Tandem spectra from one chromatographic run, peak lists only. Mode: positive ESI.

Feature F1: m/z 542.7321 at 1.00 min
strong (>30%): 122.925 206.886
medium (5-30%): 290.847

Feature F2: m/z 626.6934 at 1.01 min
strong (>30%): 122.925 206.886 290.847
weak (<5%): 223.025

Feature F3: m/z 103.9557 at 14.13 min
strong (>30%): 87.044
medium (5-30%): 86.060 86.097
weak (<5%): 87.100

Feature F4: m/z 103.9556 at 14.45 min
strong (>30%): 87.044
medium (5-30%): 86.060 86.096

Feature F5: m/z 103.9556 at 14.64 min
strong (>30%): 86.060 87.044
weak (<5%): 71.915

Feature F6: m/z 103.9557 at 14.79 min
strong (>30%): 87.044
medium (5-30%): 86.060
weak (<5%): 83.045

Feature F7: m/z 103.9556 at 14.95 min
strong (>30%): 87.044
medium (5-30%): 86.060

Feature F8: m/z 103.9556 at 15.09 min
strong (>30%): 87.044
medium (5-30%): 86.060
weak (<5%): 86.056

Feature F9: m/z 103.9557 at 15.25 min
strong (>30%): 87.044
medium (5-30%): 80.940 86.060
weak (<5%): 98.068

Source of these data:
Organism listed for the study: Solanum lycopersicum
Instrument: Q Exactive
Preparation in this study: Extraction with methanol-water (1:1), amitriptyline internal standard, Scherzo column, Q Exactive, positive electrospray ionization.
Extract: methanol-water (1:1)
Method: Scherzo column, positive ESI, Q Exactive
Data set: Tomato Endophyte Positive Mode
